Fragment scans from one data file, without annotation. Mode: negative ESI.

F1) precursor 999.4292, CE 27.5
71.0125 5
79.9560 15
80.9639 7
96.9589 16
112.9361 100
209.1177 18
277.2172 8
999.4296 87

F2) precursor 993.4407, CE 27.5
74.9897 23
79.9561 45
80.9639 11
96.9589 4
112.9362 11
138.9520 100
255.2328 7
865.4672 4
893.4582 5
993.4383 4

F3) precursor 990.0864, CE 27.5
145.0285 8
161.0233 11
163.0025 8
163.0388 8
173.0233 8
177.0182 8
187.0026 7
189.0186 14
191.0338 9
201.0185 9
214.9980 11
217.0131 15
229.0143 14
242.9927 9
245.0091 28
247.0246 19
270.9885 32
273.0037 41
274.0107 9
275.0194 16
298.9833 45
299.9906 48
300.9987 100
302.0020 8
316.9935 8
340.0095 22
932.0599 8
972.0755 13

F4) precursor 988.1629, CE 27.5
88.0391 26
115.0025 13
123.0075 13
125.0234 65
132.0292 92
161.0235 13
166.9976 20
169.0133 88
189.0188 13
201.0186 12
217.0134 21
229.0141 12
245.0089 31
247.0248 12
270.9879 28
273.0042 45
298.9829 48
299.9916 20
300.9979 45
338.0875 47
405.0471 12
433.0418 14
443.0248 16
445.0418 53
461.0356 88
463.0516 38
613.0473 100
631.0556 40

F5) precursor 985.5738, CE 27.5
277.2171 7
291.1967 23
309.2070 100
310.2106 7
397.1350 11

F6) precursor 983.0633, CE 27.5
139.0028 9
145.0285 9
161.0233 13
173.0237 9
177.0187 10
182.9927 9
187.0030 8
189.0183 13
191.0344 9
205.0135 10
214.9978 11
217.0139 15
229.0139 9
242.9932 11
245.0086 20
247.0241 11
261.0039 18
263.0192 13
270.9884 23
273.0040 28
275.0192 14
286.9836 13
288.9989 17
298.9832 39
299.9906 17
300.9988 100
314.9781 10
316.9937 50

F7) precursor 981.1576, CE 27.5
107.0127 7
109.0283 5
137.0234 14
151.0027 27
169.0132 4
178.9978 22
300.9987 10
316.9963 5
317.0298 100
318.0331 6
631.0937 35
632.0963 4

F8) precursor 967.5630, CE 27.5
71.0125 24
85.0282 6
87.0075 6
89.0231 21
97.0282 5
101.0232 20
113.0233 10
119.0338 5
125.0234 9
161.0446 5
165.1276 10
179.0554 5
235.0817 10
247.2063 5
277.2171 59
291.1965 33
305.0872 4
397.1348 100
398.1379 5
415.1455 35

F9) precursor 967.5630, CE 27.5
71.0125 8
89.0231 6
101.0232 5
195.1383 8
223.1333 6
275.2014 5
293.2120 100
294.2155 7
397.1346 14
415.1454 10

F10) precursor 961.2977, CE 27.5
123.0077 7
124.0155 36
125.0238 5
139.0391 22
139.1118 7
151.0027 14
178.9978 6
183.1018 12
225.1128 4
301.0352 23
433.0770 12
527.2131 100
528.2165 12

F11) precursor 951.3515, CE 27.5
71.0125 7
122.0601 11
132.0446 4
134.0602 8
160.0633 5
165.0185 17
180.0419 10
195.0655 11
213.1028 26
225.0762 10
239.1185 8
241.1344 15
245.0086 5
267.1138 5
267.1500 8
270.9884 7
273.0039 8
275.0198 5
279.1136 11
285.1244 49
298.9835 7
299.9904 5
300.9987 46
358.1557 8
727.2988 11
745.3090 100
746.3132 13
787.3190 7

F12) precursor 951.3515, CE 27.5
71.0125 7
122.0601 11
132.0446 4
134.0602 8
160.0633 5
165.0185 17
180.0419 10
195.0655 11
213.1028 26
225.0762 10
239.1185 8
241.1344 15
245.0086 5
267.1138 5
267.1500 8
270.9884 7
273.0039 8
275.0198 5
279.1136 11
285.1244 49
298.9835 7
299.9904 5
300.9987 46
358.1557 8
727.2988 11
745.3090 100
746.3132 13
787.3190 7

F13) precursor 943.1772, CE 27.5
109.9997 4
139.0026 8
151.0027 5
165.9898 8
178.9978 8
271.0246 16
287.0195 17
315.0143 8
316.0221 50
317.0289 12
332.0170 43
333.0238 13
463.0879 83
464.0904 9
479.0826 100
480.0865 8

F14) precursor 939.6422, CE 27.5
71.0123 1
87.0075 1
88.9867 1
94.9285 1
95.0126 2
96.9588 3
101.0234 1
107.0122 1
123.0076 5
125.0235 8
126.0271 2
139.0026 1
149.0242 1
166.9975 3
169.0132 10
170.0165 2
176.8958 1
180.1225 1
229.0124 1
229.1813 1
270.9890 2
299.9924 1
301.0013 4
301.0316 1
607.3132 1
771.0944 3
903.6640 3
939.6418 100

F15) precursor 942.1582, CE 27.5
95.0127 12
123.0078 14
125.0234 88
145.0284 11
161.0235 11
166.9976 18
169.0134 100
189.0184 15
201.0189 15
217.0138 24
229.0145 9
242.9937 9
245.0087 32
247.0249 15
270.9883 21
273.0039 54
275.0188 11
298.9836 48
299.9907 14
300.9987 46
405.0453 13
433.0413 11
443.0266 14
445.0410 39
461.0360 60
463.0515 31
613.0469 58
631.0576 27

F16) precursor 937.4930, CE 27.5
69.8986 6
71.0126 18
89.0233 15
96.9591 9
101.0231 12
114.9829 6
116.9274 27
179.0560 8
211.1329 100
277.2169 66
379.1237 19
397.1347 68
415.1430 10
458.2994 7
502.2303 7
591.2611 14
675.3528 15
793.3726 9
801.0662 9
869.4926 16
880.7279 9
937.4891 49

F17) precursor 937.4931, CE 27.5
71.0126 11
89.0230 7
96.9587 6
99.9244 9
101.0232 8
113.0228 5
116.9274 100
129.9502 4
161.0435 5
162.0722 4
169.0134 5
180.8557 4
211.1336 79
222.8742 5
277.2176 34
379.1243 13
397.1355 31
415.1481 6
591.2677 11
609.2771 13
675.3555 8
690.9326 5
869.4921 9
937.4910 46

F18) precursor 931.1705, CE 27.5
255.0294 10
271.0247 20
299.0198 5
300.0273 77
300.9985 4
301.0312 5
315.0509 77
316.0540 5
447.0930 100
448.0954 7

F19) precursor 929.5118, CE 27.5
71.0126 17
89.0230 9
101.0232 11
113.0234 7
125.0236 5
183.1382 7
211.1333 100
212.1376 5
235.0815 5
277.2171 48
379.1240 10
397.1347 35
415.1465 7
591.2669 7
609.2759 7

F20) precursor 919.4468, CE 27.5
70.9019 15
71.0126 19
79.9561 15
87.0077 9
88.9868 9
89.0234 8
96.9589 56
99.0075 8
101.0234 7
112.9363 49
115.0027 14
175.0240 30
181.1230 6
207.1021 24
209.1178 6
211.1336 12
225.1126 48
243.1240 13
277.2177 50
278.2210 10
397.1353 12
605.2440 15
623.2571 10
727.9932 6
842.3929 6
883.4703 100
884.4735 18
919.4534 88

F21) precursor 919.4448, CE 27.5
71.0125 20
79.9560 14
80.9638 10
87.0073 14
96.9589 87
97.0284 7
99.0076 11
112.9361 100
113.0230 7
115.0024 13
125.0234 6
134.9180 20
175.0238 23
181.1227 18
207.1021 34
225.1126 69
243.1236 20
277.2173 44
277.9681 7
300.9978 8
397.1363 13
605.2446 28
623.2547 32
698.3627 6
837.3656 9
883.4711 98
884.4703 20
919.4495 98

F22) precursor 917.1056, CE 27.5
107.0127 8
121.0284 6
151.0027 27
169.0135 4
178.9978 11
300.9989 30
301.0350 100
302.0384 7
313.0563 6
615.0987 21

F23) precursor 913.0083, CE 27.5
70.9950 4
95.0127 6
98.9898 84
123.0076 17
125.0235 4
126.9849 61
154.9800 22
166.9973 7
169.0131 4
182.9751 28
189.0177 5
198.9700 100
200.9855 32
217.0131 7
229.0131 4
245.0084 9
247.0254 5
261.0021 5
270.9877 7
273.0033 17
275.0203 4
298.9831 12
299.9911 5
300.9997 23
615.0621 9
813.0220 13
815.0470 11

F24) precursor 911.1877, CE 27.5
110.0000 5
139.0026 8
151.0027 9
165.9900 8
166.9974 4
178.9979 8
243.0294 6
255.0298 9
271.0246 30
287.0198 10
299.0193 10
300.0271 27
301.0349 22
316.0222 45
317.0297 36
447.0930 43
463.0881 100
464.0905 8

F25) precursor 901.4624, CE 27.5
79.9560 40
80.9640 7
95.9511 18
96.9588 100
97.0282 6
191.0375 5
277.2173 7
901.4629 64

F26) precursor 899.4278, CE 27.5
71.0125 72
73.0282 20
83.0126 10
83.0488 5
85.0282 32
87.0075 4
89.0231 17
95.0126 6
97.0283 5
99.0076 7
101.0232 44
111.0442 4
113.0233 25
119.0339 7
125.0233 9
143.0339 5
161.0446 18
179.0553 5
323.0982 9
515.3000 8
677.3531 25
839.4064 100
840.4097 22

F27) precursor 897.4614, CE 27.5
71.0124 13
74.0832 8
85.9099 8
116.9269 10
135.9626 9
181.1217 9
207.1019 28
225.1127 52
243.1231 9
255.2319 38
261.2467 9
397.1318 10
520.5713 10
605.2439 21
861.4838 97
862.4891 21
897.4626 100

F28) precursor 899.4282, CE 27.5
71.0125 67
73.0282 17
83.0126 8
85.0282 28
87.0074 4
89.0231 16
93.0332 6
95.0126 7
99.0076 9
101.0232 42
113.0233 22
119.0336 7
121.0283 5
125.0234 8
161.0445 15
323.0977 7
515.3011 11
677.3539 19
839.4062 100
840.4097 18

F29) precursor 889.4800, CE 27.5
71.0125 18
85.0282 5
87.0073 5
89.0232 12
101.0231 14
113.0233 8
125.0232 8
161.0442 5
171.1017 100
235.0821 6
277.2170 67
278.2199 4
379.1239 16
397.1348 44
415.1454 7

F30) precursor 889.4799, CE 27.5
71.0125 16
89.0232 13
101.0232 13
113.0232 7
125.0233 8
171.1018 100
172.1053 4
179.0553 4
235.0820 6
277.2172 60
278.2213 5
379.1247 13
397.1349 40
415.1456 7

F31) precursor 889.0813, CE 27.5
65.0020 5
98.9898 8
107.0128 7
109.0284 5
125.0232 4
126.9850 6
137.0235 17
151.0028 25
169.0132 7
178.9978 20
182.9750 18
271.0251 5
272.9853 6
287.0198 7
300.9801 9
315.0149 19
317.0301 100
318.0331 6
328.9760 29
477.1255 8
491.0870 8
807.1082 9
809.1243 9
889.0847 6

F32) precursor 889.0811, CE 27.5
65.0020 15
107.0128 22
125.0235 16
151.0027 74
168.9957 13
169.0132 20
193.0136 46
194.9751 12
195.9826 36
196.9905 20
211.0239 14
222.9700 11
259.0250 18
271.0239 11
272.9861 28
287.0199 38
300.9803 40
315.0146 90
316.0221 81
317.0294 13
328.9759 100
329.9811 10
330.9918 40
349.0024 58
477.1271 22
807.1140 22
809.1234 48
889.0782 17

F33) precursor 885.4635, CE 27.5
63.9611 34
71.0126 5
79.9560 100
80.9639 7
89.0232 4
183.1381 5
209.1172 7
227.1283 9
277.2173 11
291.1954 4
293.2120 16
397.1336 7
885.4677 77

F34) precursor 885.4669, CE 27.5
63.9611 26
79.9560 100
80.9641 6
199.1338 5
227.1286 10
277.2172 10
293.2119 10
397.1336 5
885.4677 50

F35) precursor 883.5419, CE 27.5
61.9870 100
70.0821 12
70.0862 8
71.0126 7
79.9561 22
80.9640 6
85.0283 11
89.0232 8
96.9590 47
101.0232 10
113.0236 5
126.9028 7
156.9904 5
168.8745 4
171.1015 26
207.1029 7
211.1335 10
225.1125 4
229.1460 5
235.0820 9
253.0926 27
277.2171 77
277.2449 8
278.2209 8
309.2073 12
327.2174 77
519.8666 4
563.3013 8

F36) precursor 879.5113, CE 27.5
71.0125 13
89.0234 6
101.0234 8
113.0236 5
163.1119 8
171.1017 8
185.1174 5
195.1384 9
207.1017 4
209.1175 10
223.1333 5
225.1130 8
245.1897 10
253.0926 16
255.2322 8
275.2012 6
289.1808 56
290.1836 5
293.2122 100
294.2155 9
307.1911 54
397.1337 6

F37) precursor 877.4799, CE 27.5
69.0331 4
71.0126 16
71.0487 3
73.0282 2
85.0282 5
89.0230 11
97.0282 2
101.0234 11
113.0232 4
119.0337 3
125.0228 3
161.0958 4
179.1070 5
197.1176 34
255.2067 3
255.2327 51
255.2594 3
256.2367 4
397.1361 3
877.4795 100

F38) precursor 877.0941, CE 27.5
96.9589 15
145.0284 9
147.0441 6
161.0239 9
163.0390 12
173.0237 10
175.0395 6
189.0182 9
203.0343 7
205.0132 8
216.0061 7
217.0133 13
219.0288 7
233.0089 7
245.0087 20
247.0243 84
258.9879 9
273.0039 27
277.0345 14
291.0145 100
303.0149 10
316.9933 6
321.0247 11
345.9971 7
347.0041 25
365.0151 12
491.0466 15
505.0621 69

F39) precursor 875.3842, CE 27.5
71.0126 6
73.0279 2
74.0233 2
79.9560 1
85.0278 1
89.0231 2
96.9589 16
101.0231 3
112.9359 1
117.9865 1
123.0076 3
125.0232 7
147.0448 1
163.0381 1
169.0134 6
245.0092 1
273.0013 1
298.9841 2
300.9988 5
361.1595 2
393.1435 2
396.3951 1
405.1437 2
738.0622 2
813.6826 1
839.4008 7
875.3834 100

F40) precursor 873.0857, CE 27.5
65.0020 15
83.0126 7
98.9899 24
107.0128 17
121.0285 13
123.0077 8
126.9849 19
151.0028 54
154.9799 9
163.0030 5
169.0135 8
178.9978 24
182.9750 45
198.9700 7
200.9856 7
271.0248 7
299.0195 19
300.0259 5
301.0352 100
302.0392 6
312.9813 7
330.9923 5
489.0699 7
491.0873 29
571.0445 7
791.1132 21
793.1317 10
873.0855 9

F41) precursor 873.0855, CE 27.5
63.0226 6
65.0020 14
83.0127 9
107.0127 25
125.0235 18
151.0027 88
153.0006 19
169.0134 13
178.9799 12
178.9977 7
179.9879 43
180.9957 54
193.0128 7
206.9750 10
245.0083 6
247.0260 7
271.0254 10
273.0047 10
291.0145 10
299.0193 16
300.0277 40
314.9972 51
333.0073 100
347.0045 9
505.0623 8
793.1296 43
794.1320 6
873.0872 9

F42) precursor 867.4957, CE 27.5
71.0126 17
80.9641 6
87.0074 5
89.0232 16
101.0232 14
113.0232 8
125.0232 8
161.0445 4
171.1018 100
235.0809 7
255.2326 76
256.2358 6
379.1241 19
397.1345 42
415.1460 7
551.2355 4
653.3732 5

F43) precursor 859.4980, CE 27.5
62.9727 7
71.0124 8
74.9893 6
79.9561 8
80.9639 7
89.0230 8
103.0022 11
113.0239 7
116.9274 31
133.0500 14
138.9520 19
171.1019 9
188.9113 6
209.1176 6
211.1331 13
229.1432 6
235.0815 15
253.0922 42
277.2171 88
305.9711 6
309.2066 20
327.2172 100
328.2212 7
426.9750 6
497.2908 6
545.2968 16
563.3054 24
859.4994 30

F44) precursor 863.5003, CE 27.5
71.0125 17
83.0489 5
89.0231 15
101.0231 11
113.0232 8
125.0232 6
141.0159 47
209.1176 100
210.1214 5
227.1283 13
235.0811 5
255.2325 53
379.1229 9
397.1347 39
415.1454 9

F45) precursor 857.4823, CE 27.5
60.9905 7
74.9897 6
76.9855 8
79.9560 18
80.9639 7
81.9518 10
82.9596 5
96.9589 36
98.9547 6
99.9245 9
101.0229 4
112.9364 4
114.9320 6
116.9275 100
116.9714 5
117.9278 7
138.9518 20
140.9477 43
142.9434 10
197.1183 5
253.0930 9
277.2169 11
293.2118 21
309.2092 19
322.0939 4
344.1867 4
857.4858 8

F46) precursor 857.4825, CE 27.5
60.9904 18
71.0125 29
74.9898 24
76.9855 18
79.9561 56
80.9640 21
81.9518 32
89.0230 15
96.9589 53
98.9547 14
101.0232 13
112.9362 11
113.0235 16
114.9320 15
116.9276 100
138.9519 70
140.9475 83
142.9434 22
199.1331 95
253.0936 11
277.2164 44
293.2129 25
309.2072 31
397.1338 27
415.1459 15
457.1878 9
662.7694 10
666.7881 9

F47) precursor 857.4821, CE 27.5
96.9589 15
99.9248 12
116.9275 100
117.9275 5
140.9481 5
197.1180 9
253.0929 5
293.2107 8
309.2069 6

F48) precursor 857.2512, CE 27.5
79.9561 5
95.0125 7
96.9588 17
111.0078 9
123.0076 21
124.0153 5
125.0234 82
136.9868 4
139.0026 11
140.0103 11
150.0310 4
151.0026 5
151.0390 4
165.0543 6
166.9983 8
168.0055 16
169.0133 100
181.0500 14
183.0289 12
196.0730 13
211.0969 6
300.9990 7
347.0752 9
348.0847 9
362.1012 12
363.1081 20
705.2399 30
857.2497 81

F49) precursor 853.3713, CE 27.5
74.9896 21
79.9560 36
80.9639 16
96.9587 4
112.9360 15
138.9518 100
277.2169 7
753.3878 5

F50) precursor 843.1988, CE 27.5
96.9589 5
107.0127 6
123.0077 5
125.0234 88
169.0134 100
181.1228 5
225.1130 10
691.1890 9
843.1985 31

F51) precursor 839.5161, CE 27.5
59.0125 5
71.0125 6
85.0282 9
89.0230 4
101.0231 6
113.0234 4
171.1017 24
195.1385 7
211.1333 11
223.1335 6
229.1439 7
235.0816 7
253.0925 36
275.2006 6
293.2121 100
294.2161 8
309.2067 8
327.2174 78
328.2203 7
563.3048 6
603.4288 4
